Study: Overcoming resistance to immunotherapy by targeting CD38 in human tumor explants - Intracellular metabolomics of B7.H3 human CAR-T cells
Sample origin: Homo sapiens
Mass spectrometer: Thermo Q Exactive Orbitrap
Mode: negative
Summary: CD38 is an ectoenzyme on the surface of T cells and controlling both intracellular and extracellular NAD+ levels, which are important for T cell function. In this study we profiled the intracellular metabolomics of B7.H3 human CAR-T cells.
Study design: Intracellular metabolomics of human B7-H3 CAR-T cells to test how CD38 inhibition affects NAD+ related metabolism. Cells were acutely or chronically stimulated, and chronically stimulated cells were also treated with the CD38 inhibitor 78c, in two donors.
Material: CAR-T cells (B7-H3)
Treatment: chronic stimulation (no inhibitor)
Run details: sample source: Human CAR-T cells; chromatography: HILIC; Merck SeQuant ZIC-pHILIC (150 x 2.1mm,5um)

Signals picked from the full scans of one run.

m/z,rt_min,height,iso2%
158.045,7.54,2.2e5,-
163.051,7.54,2.1e5,-
151.061,7.54,2.0e5,-
111.056,7.54,1.9e5,-
524.119,7.54,1.9e5,-
137.024,7.54,1.6e5,-
209.056,7.54,1.5e5,-
150.067,7.56,9.9e5,-
254.077,7.56,3.9e5,-
349.077,7.56,2.5e5,-
233.066,7.56,1.6e5,-
200.056,7.56,1.6e5,-
253.032,7.56,1.5e5,-
453.088,7.58,4.4e5,-
134.072,7.58,2.4e5,-
784.152,7.58,2.0e5,-
462.077,7.58,1.8e5,-
547.109,7.58,1.5e5,-
531.115,7.59,1.1e6,-
189.090,7.59,8.2e5,-
152.083,7.59,7.3e5,-
212.075,7.59,6.8e5,-
169.014,7.59,6.6e5,-
260.053,7.59,5.6e5,-
442.016,7.59,3.8e5,-
469.082,7.59,3.7e5,-
530.119,7.59,3.2e5,-
159.029,7.59,2.8e5,-
202.048,7.59,2.5e5,-
520.989,7.59,1.9e5,-
139.003,7.59,1.8e5,-
164.082,7.59,1.5e5,-
146.072,7.59,1.5e5,-
286.061,7.59,1.4e5,-
301.067,7.61,8.4e5,-
287.057,7.61,6.8e5,-
185.056,7.61,5.9e5,-
153.019,7.61,5.4e5,-
369.074,7.61,4.7e5,-
364.038,7.61,4.7e5,-
291.071,7.61,2.8e5,-
573.115,7.61,2.0e5,-
252.068,7.61,1.5e5,-
430.080,7.61,1.5e5,-
403.176,7.61,1.5e5,-
154.947,7.63,7.1e5,-
232.924,7.63,6.3e5,-
113.024,7.63,4.7e5,-
258.920,7.63,4.4e5,-
476.103,7.63,4.1e5,-
209.030,7.63,3.4e5,-
258.061,7.63,3.3e5,-
173.957,7.63,2.8e5,-
122.967,7.63,2.2e5,-
139.051,7.65,4.2e5,-
345.082,7.65,2.8e5,-
419.063,7.65,2.6e5,-
181.014,7.65,2.3e5,-
285.024,7.65,2.2e5,-
487.092,7.65,2.0e5,-
261.042,7.65,1.6e5,-
492.098,7.65,1.5e5,-
374.077,7.67,1.3e6,-
304.980,7.67,9.2e5,-
406.062,7.67,8.5e5,-
170.045,7.67,6.8e5,-
302.051,7.67,5.8e5,-
103.999,7.67,5.8e5,-
207.996,7.67,4.3e5,-
232.050,7.67,3.7e5,-
143.072,7.67,3.3e5,-
165.019,7.67,3.2e5,-
297.046,7.67,3.1e5,-
388.000,7.67,3.0e5,-
303.984,7.67,2.9e5,-
249.042,7.67,2.4e5,-
391.068,7.67,2.4e5,-
276.072,7.67,1.9e5,-
277.036,7.67,1.8e5,-
327.051,7.67,1.6e5,-
304.037,7.67,1.6e5,-
135.045,7.67,1.5e5,-
203.036,7.67,1.5e5,-
382.958,7.67,1.5e5,-
105.936,7.67,1.4e5,-
142.014,7.69,1.3e6,-
305.032,7.69,6.6e5,-
328.047,7.69,4.8e5,-
285.973,7.69,4.4e5,-
429.078,7.69,3.9e5,-
163.112,7.69,3.5e5,-
364.947,7.69,3.3e5,-
187.072,7.69,2.5e5,-
404.046,7.69,2.0e5,-
287.969,7.69,2.0e5,-
277.072,7.69,1.9e5,-
131.015,7.69,1.8e5,-
253.001,7.69,1.8e5,-
278.068,7.71,7.4e5,-
215.067,7.73,9.3e5,-
420.144,7.73,2.5e5,-
474.086,7.73,1.7e5,-
323.042,7.73,1.6e5,-
206.030,7.75,5.4e5,-
283.056,7.75,3.5e5,-
322.058,7.75,1.6e5,-
229.046,7.75,1.5e5,-
286.056,7.77,1.0e6,-
405.078,7.77,6.2e5,-
387.056,7.77,3.9e5,-
303.051,7.77,3.3e5,-
352.088,7.77,2.9e5,-
291.082,7.77,2.6e5,-
102.019,7.77,2.1e5,-
400.035,7.77,2.0e5,-
320.043,7.77,1.7e5,-
168.030,7.77,1.7e5,-
313.003,7.77,1.6e5,-
304.047,7.79,1.2e6,-
189.004,7.79,6.4e5,-
235.045,7.79,4.2e5,-
390.981,7.79,3.2e5,-
450.088,7.79,1.9e5,-
460.090,7.81,2.1e5,-
222.098,7.81,1.8e5,-
438.093,7.81,1.7e5,-
170.996,7.83,9.7e5,-
231.062,7.83,7.1e5,-
425.057,7.83,3.4e5,-
122.975,7.83,1.6e5,-
135.945,7.83,1.5e5,-
439.089,7.85,5.9e5,-
386.072,7.85,2.9e5,-
414.981,7.85,2.6e5,-
127.040,7.85,2.5e5,-
365.072,7.85,2.1e5,-
477.100,7.85,1.4e5,-
162.040,7.86,6.7e5,-
573.074,7.86,5.3e5,-
229.035,7.86,5.1e5,-
322.077,7.86,4.5e5,-
293.068,7.86,3.7e5,-
572.078,7.86,3.7e5,-
213.051,7.86,3.1e5,-
289.960,7.86,2.9e5,-
337.003,7.86,1.4e5,-
191.038,7.88,1.3e6,-
382.062,7.88,1.2e6,-
468.103,7.88,9.5e5,-
294.009,7.88,7.0e5,-
364.051,7.88,6.0e5,-
390.048,7.88,3.0e5,-
427.035,7.88,2.1e5,-
204.051,7.88,1.5e5,-
190.026,7.88,1.4e5,-
330.046,7.90,1.4e6,-
317.051,7.90,9.3e5,-
144.030,7.90,4.5e5,-
262.056,7.90,3.3e5,-
290.051,7.90,2.2e5,-
191.988,7.90,2.1e5,-
197.009,7.90,2.0e5,-
326.982,7.90,1.7e5,-
324.065,7.90,1.7e5,-
651.052,7.90,1.5e5,-
571.075,7.92,4.0e5,-
364.000,7.94,8.7e5,-
377.072,7.94,4.5e5,-
234.061,7.94,3.6e5,-
87.020,7.94,3.1e5,-
157.014,7.94,3.0e5,-
310.901,7.94,1.6e5,-
257.030,7.96,7.9e5,-
131.018,7.96,6.9e5,-
405.030,7.96,3.8e5,-
126.998,7.96,2.7e5,-
245.042,7.96,1.9e5,-
232.046,7.96,1.6e5,-
305.000,7.98,3.4e5,-
419.034,7.98,2.1e5,-
294.070,7.98,2.0e5,-
399.089,7.98,2.0e5,-
493.096,7.98,1.5e5,-
200.104,8.00,7.2e5,-
283.029,8.00,4.0e5,-
382.081,8.00,2.5e5,-
275.998,8.00,2.3e5,-
228.098,8.00,1.7e5,-
367.105,8.00,1.5e5,-
94.983,8.00,1.5e5,-
173.093,8.00,1.4e5,-
151.996,8.02,1.2e6,-
361.005,8.02,7.3e5,-
616.086,8.02,4.6e5,-
160.025,8.02,3.5e5,-
378.084,8.02,3.0e5,-
441.978,8.02,2.8e5,-
379.068,8.02,2.6e5,-
370.098,8.02,2.6e5,-
336.898,8.02,2.4e5,-
